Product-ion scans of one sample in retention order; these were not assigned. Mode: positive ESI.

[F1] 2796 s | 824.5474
(184.031 | 98);(217.958 | 8);
(339.300 | 4);(341.342 | 2);
(403.171 | 3);(425.511 | 4);
(440.266 | 3);(464.396 | 9);
(480.010 | 3);(482.376 | 7);
(504.452 | 32);(522.519 | 13);
(540.337 | 6);(544.690 | 4);
(566.439 | 2);(604.391 | 4);
(607.952 | 2);(620.380 | 8);
(641.696 | 8);(665.614 | 6);
(667.726 | 4);(681.688 | 4);
(683.256 | 10);(737.782 | 3);
(753.707 | 3);(765.570 | 49);
(766.537 | 7);(779.803 | 2);
(781.542 | 4);(788.620 | 2);
(792.903 | 3);(806.642 | 100);
(807.724 | 4);(822.609 | 3)

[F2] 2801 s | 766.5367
(267.209 | 3);(341.288 | 7);
(625.576 | 100);(748.616 | 3)

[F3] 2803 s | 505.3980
(108.991 | 3);(228.088 | 7);
(234.031 | 4);(293.310 | 9);
(358.971 | 7);(362.928 | 6);
(368.300 | 9);(373.421 | 17);
(382.423 | 3);(390.213 | 7);
(393.105 | 10);(407.214 | 9);
(420.188 | 15);(442.211 | 34);
(443.671 | 19);(447.669 | 7);
(459.446 | 21);(460.433 | 100);
(469.484 | 17);(473.329 | 36);
(478.229 | 2);(487.509 | 66);
(488.385 | 14);(489.169 | 10)

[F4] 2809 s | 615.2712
(239.185 | 23);(241.255 | 4);
(339.943 | 3);(341.005 | 4);
(342.019 | 12);(569.736 | 3);
(570.393 | 20);(596.703 | 6);
(598.185 | 100);(598.911 | 3)

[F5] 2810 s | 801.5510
(186.021 | 20);(355.236 | 14);
(445.748 | 29);(484.359 | 9);
(513.268 | 18);(532.108 | 16);
(555.298 | 26);(582.363 | 5);
(599.517 | 16);(642.607 | 38);
(645.769 | 23);(655.940 | 27);
(685.509 | 36);(703.614 | 12);
(713.801 | 21);(742.676 | 14);
(745.390 | 19);(757.871 | 20);
(765.452 | 12);(766.698 | 26);
(783.347 | 100)

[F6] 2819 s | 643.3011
(161.999 | 10);(219.976 | 6);
(330.110 | 20);(341.397 | 21);
(355.766 | 15);(580.318 | 24);
(582.639 | 17);(586.468 | 57);
(598.415 | 32);(606.724 | 25);
(625.513 | 100);(626.629 | 33);
(633.910 | 36)

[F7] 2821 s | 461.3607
(83.096 | 8);(113.113 | 3);
(127.036 | 3);(141.099 | 85);
(149.059 | 6);(155.115 | 48);
(167.024 | 4);(195.126 | 2);
(289.067 | 100);(289.703 | 4);
(303.050 | 76);(307.133 | 71);
(319.115 | 2);(320.078 | 3);
(321.153 | 70);(384.371 | 3);
(403.320 | 3);(412.459 | 5);
(429.431 | 17);(443.526 | 8);
(444.485 | 4)

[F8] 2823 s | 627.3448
(135.126 | 3);(136.153 | 3);
(143.188 | 4);(175.112 | 5);
(177.163 | 6);(181.101 | 2);
(199.185 | 6);(201.256 | 3);
(202.105 | 3);(203.190 | 11);
(213.923 | 6);(241.154 | 3);
(247.134 | 8);(248.950 | 2);
(266.138 | 7);(269.083 | 2);
(270.224 | 7);(271.221 | 12);
(289.233 | 11);(301.314 | 2);
(338.373 | 4);(339.346 | 19);
(340.272 | 53);(341.236 | 100);
(345.376 | 28);(365.281 | 9);
(369.424 | 3);(385.678 | 7);
(390.276 | 2);(393.338 | 4);
(447.436 | 4);(448.272 | 9);
(471.351 | 7);(514.436 | 2);
(564.554 | 3);(573.583 | 5)

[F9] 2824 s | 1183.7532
(531.370 | 6);(574.354 | 9);
(585.792 | 7);(748.209 | 20);
(787.681 | 5);(798.619 | 17);
(825.913 | 10);(843.063 | 7);
(878.770 | 8);(950.666 | 6);
(951.892 | 4);(1000.482 | 13);
(1011.781 | 6);(1061.211 | 6);
(1088.125 | 13);(1094.655 | 29);
(1095.995 | 23);(1096.630 | 14);
(1123.794 | 14);(1141.216 | 18);
(1145.380 | 11);(1147.964 | 15);
(1151.810 | 12);(1165.707 | 100);
(1166.932 | 11)

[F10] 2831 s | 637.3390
(187.045 | 2);(209.099 | 2);
(241.161 | 2);(253.226 | 4);
(327.326 | 14);(367.297 | 6);
(375.216 | 6);(431.207 | 6);
(432.240 | 7);(525.253 | 7);
(581.346 | 100);(582.160 | 6)

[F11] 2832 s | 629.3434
(200.220 | 7);(216.187 | 18);
(229.227 | 27);(261.320 | 21);
(271.301 | 39);(275.061 | 10);
(285.324 | 13);(289.295 | 39);
(290.126 | 14);(292.348 | 25);
(341.350 | 52);(343.357 | 100);
(346.266 | 61);(347.403 | 41);
(401.197 | 65);(424.705 | 18);
(500.346 | 14);(530.376 | 44);
(531.543 | 10);(567.643 | 18);
(586.372 | 18);(588.053 | 11);
(612.227 | 16)

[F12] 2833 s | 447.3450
(99.125 | 12);(141.100 | 63);
(148.961 | 12);(289.065 | 100);
(289.773 | 2);(307.223 | 18)

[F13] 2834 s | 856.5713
(184.024 | 100);(185.081 | 22);
(186.070 | 9);(207.981 | 6);
(528.455 | 2);(569.481 | 3);
(649.655 | 10);(671.675 | 54);
(758.556 | 7);(769.627 | 34);
(838.694 | 2)

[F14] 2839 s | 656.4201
(443.176 | 6);(499.239 | 100);
(555.302 | 65);(611.364 | 14)

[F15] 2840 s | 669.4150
(197.157 | 27);(293.098 | 57);
(361.214 | 28);(386.740 | 18);
(447.487 | 60);(538.789 | 69);
(613.399 | 50);(623.871 | 42);
(651.556 | 100)

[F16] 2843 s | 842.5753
(236.006 | 4);(283.262 | 14);
(374.063 | 5);(377.352 | 10);
(435.260 | 4);(451.289 | 4);
(509.413 | 11);(516.103 | 34);
(516.770 | 17);(536.417 | 3);
(558.784 | 10);(598.303 | 7);
(603.793 | 13);(629.788 | 36);
(645.395 | 9);(657.749 | 7);
(659.619 | 49);(674.597 | 19);
(680.544 | 6);(701.591 | 12);
(718.453 | 6);(722.551 | 8);
(727.458 | 10);(728.660 | 11);
(730.269 | 7);(744.504 | 7);
(783.544 | 100);(786.630 | 17);
(793.189 | 13);(796.941 | 11);
(799.797 | 22);(814.549 | 5);
(824.465 | 57);(825.615 | 10)

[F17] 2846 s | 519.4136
(204.056 | 43);(249.741 | 38);
(269.287 | 39);(342.213 | 46);
(380.118 | 48);(396.093 | 41);
(499.231 | 100);(514.725 | 40)

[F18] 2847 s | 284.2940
(88.042 | 2);(95.129 | 2);
(128.146 | 5);(138.035 | 3);
(154.146 | 2);(156.205 | 2);
(163.115 | 3);(164.182 | 5);
(171.176 | 2);(185.202 | 2);
(198.143 | 2);(199.234 | 4);
(212.234 | 2);(224.278 | 3);
(248.295 | 74);(266.245 | 100);
(267.228 | 11)

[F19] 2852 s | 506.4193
(461.418 | 19);(462.400 | 100)

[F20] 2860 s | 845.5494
(207.876 | 23);(221.837 | 26);
(461.389 | 41);(478.466 | 48);
(486.203 | 24);(505.406 | 8);
(506.400 | 11);(538.491 | 17);
(548.357 | 47);(549.356 | 39);
(575.428 | 10);(589.327 | 39);
(607.476 | 50);(626.551 | 19);
(638.528 | 30);(659.887 | 14);
(660.495 | 100);(665.261 | 45);
(678.919 | 28);(699.783 | 9);
(704.557 | 64);(714.948 | 34);
(722.587 | 38);(747.235 | 33);
(758.826 | 14);(785.765 | 29);
(786.694 | 7);(789.473 | 37);
(800.704 | 31);(802.782 | 18);
(805.123 | 18);(807.435 | 13);
(809.862 | 28);(813.569 | 47);
(827.704 | 58);(836.439 | 31)

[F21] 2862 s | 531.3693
(97.101 | 6);(105.000 | 100);
(111.117 | 4);(123.011 | 3);
(164.026 | 28);(182.036 | 46);
(206.073 | 9);(247.099 | 42);
(248.083 | 10);(264.268 | 10);
(265.109 | 26);(265.271 | 3);
(311.294 | 3);(345.208 | 4);
(448.298 | 5);(531.369 | 39)

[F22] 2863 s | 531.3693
(135.051 | 3);(138.073 | 2);
(154.112 | 3);(163.967 | 20);
(182.002 | 24);(206.061 | 4);
(247.055 | 100);(248.116 | 15);
(264.279 | 17);(265.082 | 44);
(273.111 | 38);(291.197 | 18);
(345.189 | 72);(448.417 | 50);
(472.456 | 4);(475.449 | 3);
(499.461 | 2);(513.413 | 53);
(514.398 | 6)

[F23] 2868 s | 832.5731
(184.012 | 100);(185.076 | 19);
(186.086 | 10);(625.648 | 4);
(647.622 | 8);(691.513 | 2);
(734.697 | 5);(745.717 | 7)

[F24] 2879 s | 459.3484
(170.000 | 8);(205.988 | 19);
(254.271 | 4);(256.303 | 3);
(320.374 | 3);(376.273 | 47);
(442.339 | 100);(443.352 | 4)

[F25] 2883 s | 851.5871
(95.085 | 3);(97.065 | 3);
(102.055 | 77);(104.107 | 5);
(121.101 | 4);(135.116 | 2);
(184.073 | 100);(185.076 | 12);
(279.267 | 8);(732.575 | 5)

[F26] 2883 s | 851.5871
(184.044 | 11);(268.330 | 2);
(311.269 | 4);(324.332 | 30);
(385.287 | 24);(465.388 | 3);
(496.500 | 9);(566.444 | 33);
(607.596 | 100);(608.774 | 2);
(665.577 | 2);(666.588 | 7);
(732.692 | 9);(753.639 | 4);
(772.698 | 3);(788.374 | 2);
(806.003 | 7);(806.709 | 33);
(818.639 | 3);(833.635 | 49)

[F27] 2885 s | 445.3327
(170.121 | 11);(205.975 | 23);
(240.293 | 4);(362.295 | 58);
(428.327 | 100);(429.267 | 21)

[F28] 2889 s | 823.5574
(404.415 | 36);(485.424 | 99);
(625.622 | 53);(651.597 | 48);
(654.573 | 35);(661.443 | 100)

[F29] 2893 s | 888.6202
(297.192 | 4);(502.372 | 4);
(529.565 | 4);(554.510 | 4);
(560.648 | 5);(579.655 | 6);
(606.305 | 9);(609.511 | 7);
(623.552 | 9);(627.679 | 9);
(628.674 | 72);(651.686 | 98);
(653.892 | 5);(697.589 | 5);
(701.723 | 10);(703.547 | 100);
(705.347 | 35);(747.592 | 6);
(758.651 | 4);(788.747 | 6);
(790.627 | 14);(798.717 | 4);
(801.680 | 12);(803.600 | 17);
(806.730 | 5);(808.539 | 4);
(824.648 | 5);(828.693 | 4);
(829.546 | 22);(830.655 | 24);
(852.502 | 6);(856.550 | 5);
(870.621 | 41);(871.644 | 8);
(872.497 | 6);(874.080 | 13)

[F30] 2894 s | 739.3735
(265.285 | 4);(347.423 | 3);
(365.372 | 6);(558.627 | 2);
(598.646 | 5);(603.631 | 6);
(641.526 | 4);(647.621 | 5);
(681.618 | 3);(722.312 | 100)

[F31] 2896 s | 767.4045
(122.162 | 6);(184.073 | 29);
(198.974 | 100);(208.862 | 7);
(232.770 | 7);(237.104 | 7);
(341.301 | 8);(347.666 | 8);
(406.440 | 7);(428.056 | 7);
(437.204 | 11);(459.913 | 7);
(489.251 | 9);(520.291 | 7);
(584.496 | 23);(719.867 | 7)

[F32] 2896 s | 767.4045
(199.055 | 3);(244.100 | 3);
(267.228 | 8);(287.178 | 3);
(307.279 | 3);(342.260 | 7);
(361.185 | 3);(584.726 | 3);
(625.618 | 8);(626.657 | 100);
(630.572 | 5);(643.858 | 3);
(646.123 | 3);(656.577 | 2);
(695.467 | 3);(748.890 | 3);
(749.659 | 8)

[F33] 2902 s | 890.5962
(184.016 | 8);(240.105 | 10);
(258.060 | 34);(307.254 | 10);
(350.434 | 24);(385.400 | 9);
(504.267 | 10);(506.293 | 11);
(529.256 | 8);(562.237 | 19);
(603.828 | 9);(606.219 | 18);
(607.547 | 12);(633.487 | 52);
(648.705 | 12);(651.620 | 8);
(653.561 | 30);(691.476 | 100);
(704.596 | 13);(705.628 | 89);
(709.505 | 8);(739.441 | 8);
(770.751 | 10);(789.488 | 84);
(792.257 | 17);(793.080 | 8);
(803.734 | 11);(805.618 | 10);
(811.043 | 9);(830.633 | 10);
(832.664 | 36);(845.963 | 8);
(871.702 | 14);(872.623 | 81);
(873.345 | 21);(874.880 | 9)

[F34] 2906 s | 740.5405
(184.047 | 7);(349.312 | 6);
(469.324 | 5);(478.293 | 4);
(551.561 | 7);(552.592 | 58);
(559.606 | 4);(560.547 | 27);
(561.646 | 73);(562.515 | 4);
(563.737 | 9);(578.655 | 18);
(579.628 | 17);(600.469 | 35);
(615.315 | 5);(624.680 | 4);
(627.544 | 6);(631.590 | 6);
(640.467 | 12);(641.624 | 5);
(643.576 | 18);(648.400 | 12);
(649.467 | 5);(660.535 | 6);
(667.569 | 6);(678.555 | 15);
(681.775 | 7);(682.541 | 6);
(683.612 | 8);(692.457 | 4);
(696.022 | 30);(696.647 | 79);
(697.562 | 5);(706.399 | 46);
(723.908 | 87);(724.555 | 100)

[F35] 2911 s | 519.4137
(115.042 | 28);(133.068 | 74);
(155.048 | 27);(251.989 | 14);
(254.169 | 59);(342.363 | 12);
(501.333 | 22);(510.347 | 100)

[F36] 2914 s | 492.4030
(447.351 | 100);(449.388 | 3);
(474.409 | 26)

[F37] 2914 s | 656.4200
(443.176 | 5);(499.238 | 100);
(555.301 | 71);(611.364 | 17)

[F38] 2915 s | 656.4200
(143.868 | 4);(148.008 | 5);
(157.027 | 6);(188.062 | 6);
(206.100 | 3);(210.021 | 3);
(226.128 | 3);(240.262 | 3);
(251.311 | 3);(255.110 | 5);
(269.198 | 3);(329.251 | 4);
(341.251 | 3);(343.273 | 5);
(372.171 | 2);(430.230 | 5);
(477.582 | 5);(540.365 | 14);
(558.885 | 7);(572.268 | 3);
(599.384 | 3);(600.485 | 7);
(611.419 | 100);(620.820 | 5);
(638.695 | 7)

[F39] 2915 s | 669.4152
(162.105 | 4);(283.353 | 6);
(284.253 | 4);(295.286 | 7);
(331.188 | 4);(341.342 | 4);
(355.865 | 4);(364.375 | 4);
(367.434 | 10);(371.223 | 5);
(389.355 | 4);(438.527 | 3);
(457.363 | 3);(482.383 | 4);
(483.392 | 5);(496.392 | 5);
(506.131 | 7);(507.618 | 3);
(537.054 | 4);(552.617 | 3);
(558.757 | 4);(563.564 | 6);
(587.611 | 4);(595.318 | 4);
(605.677 | 7);(606.610 | 11);
(611.400 | 100);(612.288 | 6);
(613.226 | 4);(623.444 | 13);
(624.554 | 38);(636.566 | 4);
(637.385 | 3);(650.686 | 13);
(651.576 | 58);(652.704 | 10)

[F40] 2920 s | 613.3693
(255.231 | 2);(283.262 | 2);
(444.179 | 8);(445.182 | 10);
(499.239 | 5);(500.242 | 47);
(501.245 | 100);(556.305 | 5);
(557.308 | 27)

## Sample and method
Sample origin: Mus musculus
MS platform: LTQ Orbitrap Velos
This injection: material: brain cortex; extract: MPLEx chloroform/methanol, lipid phase; treatment: West Nile virus E218A mutant; strain: C57BL/6J; time: 4 days; method: LC-MS/MS lipidomics, positive mode, C18 150 mm
Dataset: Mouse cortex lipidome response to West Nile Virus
